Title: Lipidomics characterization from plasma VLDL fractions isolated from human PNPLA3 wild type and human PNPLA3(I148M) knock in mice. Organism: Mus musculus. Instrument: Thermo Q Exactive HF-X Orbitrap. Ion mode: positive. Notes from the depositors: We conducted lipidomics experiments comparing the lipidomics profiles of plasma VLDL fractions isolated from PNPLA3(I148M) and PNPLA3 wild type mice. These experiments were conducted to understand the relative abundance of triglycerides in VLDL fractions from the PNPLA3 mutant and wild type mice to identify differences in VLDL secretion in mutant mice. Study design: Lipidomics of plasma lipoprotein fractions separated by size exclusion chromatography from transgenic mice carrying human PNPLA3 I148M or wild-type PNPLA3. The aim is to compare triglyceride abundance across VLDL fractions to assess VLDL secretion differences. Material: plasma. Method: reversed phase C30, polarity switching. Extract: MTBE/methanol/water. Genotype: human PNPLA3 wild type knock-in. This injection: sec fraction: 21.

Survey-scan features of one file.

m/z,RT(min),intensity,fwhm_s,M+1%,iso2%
429.405,1.74,1.1e6,12,28,-
366.139,1.76,1.3e6,11,17,-
360.180,1.79,2.3e6,11,22,4
365.136,1.80,5.9e6,11,-,-
343.154,1.80,1.6e6,11,22,-
388.212,1.80,9.0e5,11,-,-
267.172,1.89,3.9e6,9,14,-
291.232,1.89,6.5e5,11,24,-
455.421,1.95,7.6e5,12,32,-
279.159,2.03,3.2e6,10,17,-
301.141,2.03,9.4e5,9,17,-
431.421,2.12,1.4e7,9,28,4
353.936,2.25,9.0e5,200,-,-
332.331,2.26,6.9e5,12,27,-
457.436,2.28,1.0e7,14,29,5
387.394,2.40,1.0e6,12,28,-
810.558,2.41,9.2e5,13,43,-
766.532,2.43,1.5e6,13,44,13
214.217,2.43,7.5e5,141,-,-
722.506,2.47,2.3e6,14,42,11
678.479,2.49,3.3e6,14,38,11
634.453,2.52,4.3e6,13,34,9
520.340,2.52,7.6e5,9,30,-
590.427,2.55,4.6e6,13,36,8
413.410,2.57,9.5e5,31,28,-
546.400,2.60,4.5e6,13,29,6
502.374,2.63,3.8e6,12,30,7
458.348,2.67,2.7e6,11,28,-
414.321,2.69,1.2e6,12,27,5
330.337,2.78,1.2e6,8,20,-
356.352,3.01,9.6e5,9,25,-
459.452,3.06,9.5e6,10,30,5
415.426,3.17,6.4e5,11,25,-
496.340,3.18,4.7e6,11,25,5
464.358,3.35,1.9e6,11,26,5
529.400,3.36,3.6e7,10,29,5
528.394,3.38,2.4e6,10,-,-
551.381,3.38,6.8e5,9,25,-
522.356,3.41,6.4e5,11,34,-
588.447,3.50,7.1e5,9,39,9
487.353,3.51,2.4e6,8,25,5
544.421,3.56,1.2e6,9,32,6
500.395,3.61,1.8e6,9,31,6
684.445,3.61,8.4e5,11,39,8
456.368,3.65,2.0e6,7,29,5
654.332,3.68,7.4e5,13,36,8
412.342,3.70,1.3e6,8,26,-
636.424,3.85,2.6e6,18,35,9
358.368,4.14,9.3e5,8,24,-
284.295,4.25,1.3e6,181,20,-
312.362,4.26,6.4e5,10,24,-
354.300,4.86,8.3e5,10,25,-
524.372,4.95,3.3e6,11,28,6
382.441,5.32,1.6e6,85,-,-
284.295,6.46,1.9e6,12,19,-
628.500,6.69,5.8e5,204,-,-
540.447,6.74,8.0e5,201,-,-
496.421,6.77,7.8e5,199,-,-
584.474,6.77,7.6e5,202,-,-
556.442,6.77,6.8e5,284,-,-
658.511,6.82,8.9e5,235,-,-
600.469,6.82,5.9e5,264,-,-
391.284,6.85,2.2e6,30,31,-
413.266,6.85,1.5e6,115,27,-
614.484,6.86,1.0e6,251,-,-
393.298,6.96,6.5e5,6,25,-
699.604,7.32,1.1e6,46,48,-
721.586,7.32,8.3e5,44,-,-
789.683,7.34,1.2e6,44,-,-
701.620,7.37,1.8e7,45,48,-
723.602,7.37,7.6e6,45,48,13
718.647,7.37,8.4e5,45,56,-
745.657,7.37,6.7e5,44,-,-
681.651,7.38,6.4e6,44,49,12
790.687,7.38,5.8e5,46,31,-
704.635,7.44,2.2e6,105,-,-
408.309,7.56,8.3e5,159,-,-
338.342,8.15,1.7e6,156,-,-
393.339,9.78,1.2e6,4,-,-
657.594,10.24,2.6e6,36,-,-
680.579,10.24,7.2e5,38,25,-
679.576,10.34,1.5e6,44,-,-
658.597,10.34,1.2e6,37,49,17
637.625,10.36,5.7e5,40,52,-
393.339,10.43,9.9e5,4,-,-
801.599,10.52,2.2e6,11,44,13
701.562,10.64,6.1e5,11,38,-
683.609,10.83,6.3e5,48,48,-
801.599,10.99,2.5e6,11,48,11
493.473,10.99,6.6e5,256,-,-
756.555,11.24,1.2e6,18,47,14
494.566,11.30,2.5e6,8,37,7
806.570,11.36,1.0e6,11,49,-
780.555,11.52,6.5e5,11,49,-
782.570,11.58,1.2e6,12,54,15
756.555,11.98,9.8e5,11,40,16
703.656,12.04,1.8e6,22,19,-
687.635,12.19,6.5e6,28,38,10
707.607,12.23,1.7e7,31,47,12
806.570,12.24,4.9e7,11,52,14
